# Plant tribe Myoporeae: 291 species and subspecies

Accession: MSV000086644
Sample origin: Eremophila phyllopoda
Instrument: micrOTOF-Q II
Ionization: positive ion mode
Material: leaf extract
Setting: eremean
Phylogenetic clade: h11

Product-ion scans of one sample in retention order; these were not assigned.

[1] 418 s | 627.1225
<peaks>
163.0389   100,
303.0497   29,
325.0912   11,
164.0429   10,
307.0853   5,
304.0540   4,
181.0510   3,
326.0981   2,
308.0830   1
</peaks>

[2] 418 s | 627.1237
<peaks>
163.0393   100,
303.0499   28,
325.0908   11,
164.0428   9,
304.0533   5,
307.0832   5,
181.0496   3,
326.0963   2,
135.0443   1,
165.0456   1
</peaks>

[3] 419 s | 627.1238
<peaks>
163.0389   100,
303.0506   27,
325.0908   13,
164.0423   8,
307.0810   5,
304.0507   5,
181.0496   2,
326.0981   2,
135.0418   1,
308.0864   1
</peaks>

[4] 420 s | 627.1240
<peaks>
163.0385   100,
303.0488   31,
325.0896   11,
164.0428   8,
307.0793   7,
304.0536   5,
326.0925   2,
181.0498   2,
145.0318   2,
135.0466   1
</peaks>

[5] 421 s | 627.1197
<peaks>
163.0392   100,
303.0499   38,
325.0920   12,
164.0414   10,
304.0525   7,
307.0800   5,
326.0922   2,
181.0493   2
</peaks>

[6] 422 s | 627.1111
<peaks>
163.0389   100,
303.0500   39,
325.0914   13,
164.0424   8,
304.0565   5,
307.0782   4,
326.0908   2,
181.0504   2,
135.0434   2,
145.0274   1
</peaks>

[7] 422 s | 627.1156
<peaks>
163.0389   100,
303.0495   37,
325.0907   14,
164.0419   9,
304.0521   7,
307.0833   4,
326.0938   2,
181.0493   1,
145.0278   1,
305.0560   1
</peaks>

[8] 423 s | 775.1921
<peaks>
451.1015   100,
613.1484   34,
452.1116   26,
614.1606   20,
315.0539   7,
453.1048   5,
149.0578   5,
341.0549   4,
610.9675   4
</peaks>

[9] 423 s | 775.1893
<peaks>
451.0996   100,
613.1517   48,
452.1078   30,
613.2203   19,
614.1613   13,
453.1059   5,
85.0273   3,
615.1537   3,
190.8688   3,
341.8858   3
</peaks>

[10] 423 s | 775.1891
<peaks>
451.1035   100,
613.1500   40,
452.1041   24,
614.1558   11,
315.0468   7,
85.0273   4,
453.1201   4,
423.1623   3,
99.0403   2
</peaks>

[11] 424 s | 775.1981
<peaks>
451.1034   100,
613.1589   48,
452.1031   30,
614.1597   13,
453.1128   7,
615.1594   4,
315.0536   3,
454.0818   3,
595.1549   3,
670.0428   3
</peaks>

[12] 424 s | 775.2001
<peaks>
451.1014   100,
613.1552   34,
452.1124   22,
614.1652   14,
453.1107   7,
145.0478   5,
341.0865   3,
436.1817   3,
615.1624   2,
127.0397   2
</peaks>

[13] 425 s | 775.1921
<peaks>
451.1030   100,
613.1517   32,
452.1059   18,
614.1654   9,
453.1161   6,
615.2251   3,
85.0357   3,
615.1671   2,
127.0373   2
</peaks>

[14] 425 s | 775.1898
<peaks>
451.1020   100,
613.1514   49,
452.1011   27,
614.1542   20,
453.1103   6,
145.0444   5,
451.2516   5,
341.0636   4,
632.0524   4,
615.1580   3
</peaks>

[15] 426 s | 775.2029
<peaks>
451.1041   100,
613.1503   58,
452.1075   36,
614.1604   23,
85.0283   6,
615.1636   5,
97.0297   5,
453.1091   5,
341.0627   4,
91.0363   3
</peaks>

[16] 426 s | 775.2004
<peaks>
451.0993   100,
613.1532   46,
452.1083   19,
614.1629   14,
453.1374   5,
149.0536   3,
683.3750   3,
145.0594   2,
318.8953   2,
615.1622   2
</peaks>

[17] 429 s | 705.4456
<peaks>
317.2083   100,
299.2005   88,
300.2004   28,
318.2034   18,
127.1078   15,
281.1902   15,
335.2184   13,
336.2485   7,
282.1882   7,
142.1304   6
</peaks>

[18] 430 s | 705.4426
<peaks>
299.2012   100,
317.2118   76,
318.2114   23,
335.2214   18,
300.2055   15,
281.1919   14,
127.1079   10,
213.1284   7,
159.0791   4,
214.1373   4
</peaks>

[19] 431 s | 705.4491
<peaks>
299.2008   100,
317.2101   81,
300.2035   17,
318.2137   14,
281.1840   11,
335.2210   9,
213.1259   6,
127.1118   5,
161.1025   5,
159.0788   4
</peaks>

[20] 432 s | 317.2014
<peaks>
213.1277   100,
159.0801   91,
161.0951   90,
171.0810   57,
225.1270   50,
173.0952   49,
211.1096   36,
215.1424   36,
201.1287   33,
185.0955   29
</peaks>

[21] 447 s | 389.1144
<peaks>
177.0536   100,
149.0539   14,
178.0584   11,
195.0638   9,
145.0276   8,
239.1524   6,
281.1028   6
</peaks>

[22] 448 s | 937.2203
<peaks>
163.0391   100,
451.1023   54,
325.0969   47,
613.1511   26,
452.1014   16,
775.1783   15,
326.0922   10,
937.2203   9,
776.1710   9,
614.1554   8
</peaks>

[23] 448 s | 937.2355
<peaks>
163.0372   100,
325.0946   57,
451.1048   52,
613.1602   28,
452.1065   17,
164.0412   13,
775.1790   12,
614.1570   11,
181.0453   10,
326.0924   9
</peaks>

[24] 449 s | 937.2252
<peaks>
163.0385   100,
451.1070   53,
325.0934   42,
613.1464   28,
452.1093   17,
326.0942   9,
775.1702   8,
164.0420   7,
181.0527   7,
307.0782   6
</peaks>

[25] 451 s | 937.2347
<peaks>
163.0391   100,
451.1008   72,
325.0915   58,
613.1552   34,
452.1006   25,
613.2094   22,
164.0448   14,
326.0872   13,
775.1673   12,
614.1677   11
</peaks>

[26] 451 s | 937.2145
<peaks>
163.0392   100,
451.1029   55,
325.0905   38,
775.1703   21,
613.1439   17,
614.1367   12,
452.1086   11,
325.1722   10,
453.1252   8,
164.0440   6
</peaks>

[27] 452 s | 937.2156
<peaks>
163.0394   100,
325.0903   56,
451.1018   53,
613.1573   30,
614.1580   15,
326.0952   12,
775.1762   10,
164.0458   9,
776.1895   8,
452.1095   7
</peaks>

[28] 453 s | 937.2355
<peaks>
451.0968   100,
163.0398   94,
325.0898   57,
613.1577   44,
775.1902   23,
452.1137   23,
164.0419   23,
613.2361   21,
614.1606   18,
326.0943   13
</peaks>

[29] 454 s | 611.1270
<peaks>
163.0405   100,
147.0431   22,
287.0555   21,
164.0411   18,
325.0908   6,
288.0623   6,
307.0936   5,
181.0482   5,
451.1208   4
</peaks>

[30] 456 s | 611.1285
<peaks>
163.0393   100,
147.0434   61,
287.0547   27,
307.0809   12,
164.0411   11,
148.0508   9,
288.0590   7,
291.0888   7,
325.0885   5,
309.0952   5
</peaks>

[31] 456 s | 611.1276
<peaks>
163.0397   100,
147.0436   69,
287.0554   26,
164.0398   13,
325.0913   11,
303.0491   10,
148.0453   10,
309.0919   5,
288.0570   4,
291.0936   4
</peaks>

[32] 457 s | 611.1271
<peaks>
147.0441   100,
163.0400   54,
303.0511   19,
287.0595   11,
148.0481   10,
309.0977   10,
291.0824   9,
164.0413   9,
307.0789   6,
304.0523   5
</peaks>

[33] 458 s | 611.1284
<peaks>
147.0439   100,
163.0388   32,
303.0502   14,
148.0481   10,
291.0860   9,
309.0957   9,
287.0551   7,
165.0531   4,
325.0893   3,
307.0780   3
</peaks>

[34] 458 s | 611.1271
<peaks>
147.0440   100,
163.0390   31,
303.0522   15,
148.0465   10,
291.0881   9,
309.0959   9,
287.0559   8,
165.0559   5,
164.0422   3,
119.0490   3
</peaks>

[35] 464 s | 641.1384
<peaks>
177.0542   100,
303.0515   15,
178.0592   15,
339.1071   9,
321.0988   7,
195.0649   4,
163.0420   3,
340.1070   2,
304.0614   2,
145.0299   2
</peaks>

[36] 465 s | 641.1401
<peaks>
177.0564   100,
178.0558   16,
303.0498   15,
339.1066   8,
145.0285   4,
321.0970   4,
340.1116   3,
304.0497   2,
322.1034   2,
179.0680   1
</peaks>

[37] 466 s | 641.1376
<peaks>
177.0549   100,
303.0504   14,
339.1099   13,
178.0576   11,
321.0976   6,
145.0277   3,
304.0509   3,
322.0974   3,
195.0619   2,
340.1161   2
</peaks>

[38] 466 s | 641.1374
<peaks>
177.0555   100,
303.0554   15,
178.0602   12,
339.1073   12,
145.0313   7,
321.0936   6,
340.1145   3,
304.0489   3,
179.0624   1,
149.0583   1
</peaks>

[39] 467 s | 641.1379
<peaks>
177.0551   100,
303.0511   15,
339.1078   14,
178.0581   14,
321.1009   8,
145.0294   5,
340.1106   3,
117.0326   3,
321.1736   2,
322.1098   2
</peaks>

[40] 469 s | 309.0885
<peaks>
163.0400   100,
164.0419   15,
135.0440   13,
145.0319   10,
131.0490   8,
149.0625   7,
83.0476   7,
147.0443   6,
111.0464   4,
103.0535   4
</peaks>

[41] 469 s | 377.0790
<peaks>
362.0648   100,
344.0450   55,
316.0522   41,
345.0603   39,
344.0894   36,
363.0746   23,
319.0709   22,
288.0702   20,
347.0138   20
</peaks>

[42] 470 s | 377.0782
<peaks>
362.0681   100,
344.0533   55,
316.0620   54,
347.0301   23,
363.0833   21,
288.0646   20,
270.0828   14,
344.1684   12,
332.0570   12,
123.0593   11
</peaks>

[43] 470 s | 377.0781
<peaks>
362.0672   100,
316.0561   46,
344.0500   42,
363.0663   19,
363.1117   12,
345.0665   12,
288.0610   11,
317.0641   11,
347.0409   10,
333.0551   7
</peaks>

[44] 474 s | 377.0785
<peaks>
362.0624   100,
344.0534   44,
316.0588   35,
363.0642   24,
288.0659   17,
345.0553   10,
347.0391   8,
317.0653   7,
348.0749   5,
318.0665   4
</peaks>

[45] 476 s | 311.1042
<peaks>
131.0498   100,
149.0591   58,
163.0388   51,
103.0541   47,
85.0282   23,
164.0442   9,
132.0541   9,
97.0260   7,
150.0646   6,
83.0480   6
</peaks>

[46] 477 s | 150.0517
<peaks>
103.0547   100,
77.0404   17,
131.0498   12,
104.0555   11,
78.0772   4,
97.9894   4
</peaks>

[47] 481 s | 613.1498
<peaks>
163.0392   100,
164.0409   15,
325.0927   12,
307.0739   10,
305.0689   6,
181.0549   5,
317.0604   4,
165.0352   4,
147.0526   3,
195.0798   3
</peaks>

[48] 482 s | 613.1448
<peaks>
163.0388   100,
325.0949   12,
164.0418   11,
181.0470   7,
121.1001   7,
307.0775   6,
317.0717   6,
147.0400   5,
326.0843   4,
149.0988   4
</peaks>

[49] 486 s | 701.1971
<peaks>
163.0385   100,
325.0912   16,
181.0487   12,
179.0740   9,
164.0445   9,
326.0871   4,
197.0855   4,
359.1091   4,
326.1325   4,
307.0872   4
</peaks>

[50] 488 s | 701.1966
<peaks>
163.0393   100,
325.0912   21,
179.0728   11,
164.0440   10,
181.0518   7,
197.0866   5,
307.0842   4,
325.1711   3,
326.1039   2,
359.1404   2
</peaks>

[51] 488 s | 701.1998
<peaks>
163.0392   100,
325.0909   21,
179.0689   17,
164.0424   8,
181.0523   7,
197.0789   5,
307.0870   4,
180.0743   3,
326.0918   3,
151.0747   3
</peaks>

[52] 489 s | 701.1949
<peaks>
163.0391   100,
325.0935   20,
179.0699   13,
164.0419   9,
181.0492   8,
307.0781   4,
197.0784   4,
326.1008   3,
180.0692   3,
503.1432   3
</peaks>

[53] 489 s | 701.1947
<peaks>
163.0399   100,
325.0892   22,
179.0701   18,
181.0516   10,
164.0431   6,
197.0805   6,
307.0822   4,
326.0948   3,
182.0624   3,
177.0563   2
</peaks>

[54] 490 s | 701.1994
<peaks>
163.0393   100,
325.0957   19,
164.0409   11,
179.0716   11,
181.0522   8,
326.0956   7,
359.1107   3,
307.0862   3,
197.0755   3,
182.0558   2
</peaks>

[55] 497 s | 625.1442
<peaks>
177.0549   100,
287.0559   41,
339.1143   18,
178.0624   10,
257.1635   7,
288.0574   7,
243.1742   5
</peaks>

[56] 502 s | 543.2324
<peaks>
177.0560   100,
345.1672   71,
169.1232   48,
327.1605   18,
195.0676   17,
363.1745   16,
123.1161   14,
346.1651   12,
149.0596   12,
178.0558   12
</peaks>

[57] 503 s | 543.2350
<peaks>
177.0545   100,
345.1715   63,
169.1222   60,
327.1541   19,
363.1808   19,
149.0594   18,
195.0634   17,
346.1745   17,
123.1169   12,
178.0579   9
</peaks>

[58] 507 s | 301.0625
<peaks>
286.0538   100,
287.0428   31,
159.0800   23,
211.1308   16
</peaks>

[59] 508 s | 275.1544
<peaks>
161.0963   100,
213.1254   29,
171.0777   17,
159.0797   17,
162.0975   14,
175.1163   14,
133.1017   13,
173.0988   13,
147.0818   10,
187.1146   10
</peaks>

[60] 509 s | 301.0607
<peaks>
286.0476   100,
287.0469   19,
95.0823   9
</peaks>

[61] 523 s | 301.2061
<peaks>
161.0968   100,
175.1145   23,
173.0962   23,
162.0973   19,
213.1313   18,
159.0792   16,
69.0706   11,
127.1102   11,
227.1470   11,
109.0990   11
</peaks>

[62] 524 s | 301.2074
<peaks>
161.0959   100,
173.0961   11,
127.1110   11,
175.1073   11,
199.1127   10,
162.0987   9,
71.0490   8,
159.0800   8,
121.0632   6,
185.0970   6
</peaks>

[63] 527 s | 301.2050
<peaks>
161.0960   100,
127.1114   18,
162.0990   18,
159.0806   15,
173.0973   14,
175.1130   13,
227.1396   12,
109.1012   12,
185.0958   9,
71.0486   9
</peaks>

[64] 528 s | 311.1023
<peaks>
131.0473   100,
149.0607   62,
103.0538   38,
85.0291   30,
97.0258   9,
132.0472   9,
69.0334   8,
150.0590   6,
128.0371   6,
237.1749   5
</peaks>

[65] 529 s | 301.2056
<peaks>
161.0963   100,
71.0498   15,
185.0945   14,
175.1114   14,
159.0801   14,
162.0985   13,
127.1111   10,
173.0985   9,
109.1012   9,
121.0647   7
</peaks>

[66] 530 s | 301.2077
<peaks>
161.0954   100,
71.0490   12,
159.0818   12,
162.0971   11,
173.0972   11,
175.1100   8,
199.1108   8,
127.1134   7,
185.0916   7,
227.1407   6
</peaks>

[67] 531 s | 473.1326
<peaks>
163.0382   100,
131.0497   12,
307.0782   11,
164.0415   10,
149.0584   10,
283.0924   6,
123.0458   5,
325.1225   5,
109.0279   4,
311.1053   4
</peaks>

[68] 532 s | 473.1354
<peaks>
163.0392   100,
149.0601   25,
164.0438   11,
307.0874   10,
311.0918   8,
131.0515   7,
145.0238   7,
123.0434   6,
181.0476   6,
325.0905   4
</peaks>

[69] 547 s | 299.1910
<peaks>
173.0936   100,
161.0975   87,
225.1286   78,
159.0790   67,
215.1453   52,
199.1143   45,
213.1281   43,
185.0965   43,
239.1374   34,
281.1938   28
</peaks>

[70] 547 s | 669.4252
<peaks>
299.2002   100,
281.1900   51,
317.2090   36,
300.2039   22,
243.1384   17,
225.1270   13,
282.1934   12,
159.0810   7,
318.2119   6,
173.0980   5
</peaks>

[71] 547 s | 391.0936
<peaks>
376.0792   100,
358.0668   38,
330.0724   26,
377.0824   18,
302.0802   11,
359.0697   10,
375.0782   9,
361.0563   8,
331.0746   5,
378.0785   5
</peaks>

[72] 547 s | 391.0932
<peaks>
376.0795   100,
358.0670   33,
330.0711   28,
377.0829   24,
302.0779   15,
375.0717   11,
361.0544   9,
331.0737   8,
359.0753   7,
378.0824   4
</peaks>

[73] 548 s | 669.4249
<peaks>
299.2004   100,
281.1899   52,
317.2103   34,
300.2047   26,
243.1375   15,
225.1268   11,
282.1939   11,
318.2142   9,
159.0810   8,
161.0958   6
</peaks>

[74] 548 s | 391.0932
<peaks>
376.0785   100,
330.0714   28,
358.0666   28,
377.0846   15,
302.0775   14,
359.0703   8,
375.0685   8,
361.0614   7,
331.0754   5,
347.0719   3
</peaks>

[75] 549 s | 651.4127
<peaks>
299.2006   100,
281.1894   68,
317.2114   53,
300.2024   22,
243.1419   18,
282.1947   17,
225.1282   16,
318.2134   12,
109.1009   12,
159.0816   8
</peaks>

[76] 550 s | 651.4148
<peaks>
299.2006   100,
281.1906   82,
317.2104   72,
225.1277   26,
300.2065   23,
243.1365   22,
318.2150   15,
282.1910   15,
109.1008   11,
261.1523   9
</peaks>

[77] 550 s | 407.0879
<peaks>
389.0850   100,
375.0678   31,
361.0901   31,
390.0851   23,
329.0615   20,
357.0627   12,
181.0562   11,
346.0590   10,
331.0737   9,
194.0562   9
</peaks>

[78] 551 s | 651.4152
<peaks>
299.2000   100,
317.2100   68,
281.1905   63,
243.1386   20,
300.2081   20,
225.1282   19,
282.1930   14,
318.2141   12,
109.1005   12,
159.0803   8
</peaks>

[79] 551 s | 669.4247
<peaks>
299.2011   100,
281.1896   60,
317.2104   34,
300.2027   21,
243.1366   17,
159.0810   11,
225.1278   11,
282.1937   10,
189.1275   7,
318.2115   7
</peaks>

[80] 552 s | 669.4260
<peaks>
299.2006   100,
281.1902   47,
317.2119   30,
300.2032   19,
243.1376   12,
225.1267   10,
282.1907   10,
318.2122   7,
159.0805   7,
175.1138   6
</peaks>

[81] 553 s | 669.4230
<peaks>
299.2009   100,
281.1898   46,
317.2100   33,
300.2037   23,
243.1378   13,
225.1275   12,
282.1938   10,
159.0814   8,
318.2161   7,
189.1267   6
</peaks>

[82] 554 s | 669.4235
<peaks>
299.2003   100,
281.1902   54,
317.2105   35,
300.2029   20,
282.1935   11,
243.1409   11,
225.1299   11,
159.0808   8,
318.2153   8,
189.1278   7
</peaks>

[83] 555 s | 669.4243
<peaks>
299.1996   100,
281.1893   50,
317.2109   33,
300.2034   21,
243.1386   15,
282.1941   11,
225.1308   10,
213.1261   7,
189.1253   7,
159.0809   7
</peaks>

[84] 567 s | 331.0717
<peaks>
315.0512   100,
316.0600   38,
270.0514   34,
229.1211   24,
159.0779   22,
157.0648   17,
273.0396   17,
109.1000   15,
298.0507   14,
173.0949   12
</peaks>

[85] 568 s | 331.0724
<peaks>
315.0481   100,
316.0556   78,
302.0583   16,
229.1236   15,
287.0747   14,
239.1425   14,
317.1547   14,
241.1315   13,
211.1108   13,
229.1624   13
</peaks>

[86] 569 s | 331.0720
<peaks>
315.0511   100,
316.0609   56,
270.0497   52,
173.0918   24,
229.1217   24,
159.0798   22,
85.0596   22,
227.1001   20,
185.0991   19,
215.1148   19
</peaks>

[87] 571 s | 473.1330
<peaks>
163.0385   100,
149.0599   12,
307.0994   10,
164.0438   9,
283.0980   8,
123.0422   6,
181.0599   5
</peaks>

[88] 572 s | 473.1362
<peaks>
163.0378   100,
307.0800   13,
164.0410   10,
149.0593   10,
131.0573   6,
325.1023   6,
135.0526   5,
311.0851   5,
132.0513   5,
308.0817   4
</peaks>

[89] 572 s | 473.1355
<peaks>
163.0394   100,
149.0598   23,
307.0814   11,
311.0908   10,
325.0892   8,
164.0416   7,
123.0461   7,
131.0547   6,
283.1086   5,
109.0353   5
</peaks>

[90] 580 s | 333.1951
<peaks>
137.0593   100,
159.0808   71,
163.0748   40,
171.0797   36,
109.1020   30,
81.0683   26,
225.1262   22,
161.0629   20,
239.1450   14,
160.0863   14
</peaks>

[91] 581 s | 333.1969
<peaks>
137.0599   100,
159.0799   70,
163.0751   56,
171.0798   39,
161.0604   31,
109.1008   28,
225.1261   19,
177.0899   14,
173.0959   14,
81.0708   13
</peaks>

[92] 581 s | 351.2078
<peaks>
159.0800   100,
173.0956   68,
213.1256   63,
171.0807   57,
225.1296   51,
161.0973   23,
211.1098   22,
185.0946   21,
199.1095   21,
137.0593   21
</peaks>

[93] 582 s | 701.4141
<peaks>
239.1426   100,
159.0801   74,
299.2004   74,
227.1425   51,
281.1916   49,
257.1518   44,
315.1976   41,
351.2158   40,
137.0592   35,
213.1274   30
</peaks>

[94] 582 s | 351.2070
<peaks>
159.0809   100,
171.0802   44,
173.0956   42,
225.1285   39,
213.1279   35,
161.0932   27,
185.0965   25,
199.1150   19,
198.1076   19,
187.1104   17
</peaks>

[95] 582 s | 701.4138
<peaks>
239.1432   100,
299.2009   99,
351.2163   65,
159.0807   64,
315.1966   60,
281.1888   56,
227.1443   48,
213.1276   39,
257.1564   37,
137.0591   35
</peaks>

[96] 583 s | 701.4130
<peaks>
239.1427   100,
299.2018   87,
159.0806   62,
227.1439   54,
351.2166   53,
281.1911   53,
315.1970   40,
173.0959   36,
257.1544   35,
213.1266   33
</peaks>

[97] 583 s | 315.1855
<peaks>
159.0809   100,
109.1014   69,
173.0951   67,
213.1262   65,
171.0800   62,
225.1267   60,
185.0960   51,
239.1449   46,
211.1096   39,
137.0607   38
</peaks>

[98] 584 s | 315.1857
<peaks>
159.0808   100,
109.1008   92,
225.1270   66,
213.1275   54,
239.1430   54,
171.0805   52,
137.0580   50,
173.0962   49,
185.0970   45,
199.1119   37
</peaks>

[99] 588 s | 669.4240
<peaks>
299.2024   100,
317.2118   37,
281.1891   31,
300.2077   27,
213.1247   25,
318.2084   12,
159.0816   11,
171.0785   10,
335.2269   9,
301.2030   9
</peaks>

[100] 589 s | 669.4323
<peaks>
299.2009   100,
317.2111   36,
300.2079   16,
127.1134   15,
281.1879   13,
213.1246   11,
335.2063   10,
287.2310   9,
318.2050   9,
214.1311   8
</peaks>

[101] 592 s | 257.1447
<peaks>
171.0816   100,
159.0796   47,
81.0691   32,
210.1060   27,
185.0940   26,
224.1216   23,
173.0937   22,
239.1425   22,
197.1013   22,
172.0902   21
</peaks>

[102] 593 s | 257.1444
<peaks>
171.0806   100,
197.0977   25,
81.0694   23,
239.1407   21,
147.0813   20,
159.0808   20,
211.1099   17,
172.0848   16,
173.0964   16,
224.1191   15
</peaks>

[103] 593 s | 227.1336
<peaks>
171.0803   100,
172.0827   17,
147.0816   12,
173.0917   6,
143.0887   6,
119.0832   5,
128.0631   5,
107.0142   4,
208.1245   4,
158.0745   4
</peaks>

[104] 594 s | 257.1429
<peaks>
171.0802   100,
197.0957   25,
159.0814   21,
81.0700   21,
147.0809   18,
173.0952   15,
172.0842   14,
239.1425   14,
211.1132   14,
185.0966   14
</peaks>

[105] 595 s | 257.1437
<peaks>
171.0803   100,
159.0798   26,
197.0970   25,
147.0813   20,
81.0697   18,
239.1442   17,
211.1124   14,
121.0641   13,
172.0855   13,
210.1029   13
</peaks>

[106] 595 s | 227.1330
<peaks>
171.0808   100,
172.0846   19,
147.0811   14,
173.0947   10,
159.0804   6,
185.0969   5,
207.1168   5,
161.0966   5,
143.0889   5,
128.0648   4
</peaks>

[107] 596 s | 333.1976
<peaks>
171.0822   100,
159.0809   89,
225.1277   81,
213.1276   73,
239.1436   63,
173.0962   52,
197.0976   47,
215.1440   43,
185.0954   39,
147.0798   37
</peaks>

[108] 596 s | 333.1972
<peaks>
171.0806   100,
159.0804   93,
225.1260   81,
239.1418   76,
213.1284   68,
173.0945   61,
197.0948   53,
215.1423   50,
81.0684   46,
227.1439   35
</peaks>

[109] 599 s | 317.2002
<peaks>
281.1892   100,
225.1273   94,
213.1266   84,
159.0793   76,
173.0953   75,
109.1018   59,
185.0961   50,
269.1906   45,
171.0801   41,
239.1421   40
</peaks>

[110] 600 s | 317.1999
<peaks>
225.1269   100,
281.1895   96,
213.1261   72,
159.0803   70,
173.0965   63,
171.0785   51,
185.0940   48,
211.1117   44,
199.1113   43,
109.1013   43
</peaks>

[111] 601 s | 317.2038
<peaks>
281.1885   100,
225.1272   97,
213.1282   63,
199.1117   52,
173.0948   52,
159.0824   50,
109.1021   44,
269.1881   44,
171.0800   40,
211.1123   36
</peaks>

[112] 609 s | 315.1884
<peaks>
213.1281   100,
159.0802   47,
171.0801   36,
211.1117   27,
185.0963   21,
225.1284   17,
199.1088   15,
214.1304   15,
69.0329   15,
223.1098   15
</peaks>

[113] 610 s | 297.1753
<peaks>
213.1265   100,
225.1280   83,
211.1128   64,
171.0795   49,
185.0956   43,
223.1062   31,
210.1015   30,
214.1289   29,
159.0845   24,
193.0984   23
</peaks>

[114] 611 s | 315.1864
<peaks>
213.1268   100,
159.0811   42,
171.0810   34,
211.1123   22,
185.0961   21,
214.1305   15,
173.0962   14,
198.1043   10,
223.1128   10,
69.0343   9
</peaks>

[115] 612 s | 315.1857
<peaks>
213.1273   100,
159.0802   41,
171.0795   23,
185.0965   19,
211.1118   17,
173.0961   16,
214.1283   13,
225.1260   12,
269.1891   11,
198.1039   10
</peaks>

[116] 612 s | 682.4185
<peaks>
297.1846   100,
315.1963   55,
298.1874   28,
333.2041   24,
316.1967   11,
213.1273   7,
279.1725   7,
334.2132   7,
350.2316   6,
139.1099   5
</peaks>

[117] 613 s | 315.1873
<peaks>
213.1268   100,
159.0799   45,
171.0810   42,
185.0959   29,
211.1111   24,
173.0944   22,
269.1890   18,
69.0332   15,
214.1299   13,
225.1281   13
</peaks>

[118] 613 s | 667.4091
<peaks>
297.1865   100,
299.2008   30,
287.1994   29,
269.1862   23,
317.2116   23,
298.1925   22,
315.1989   22,
213.1302   16,
281.1888   16,
279.1734   14
</peaks>
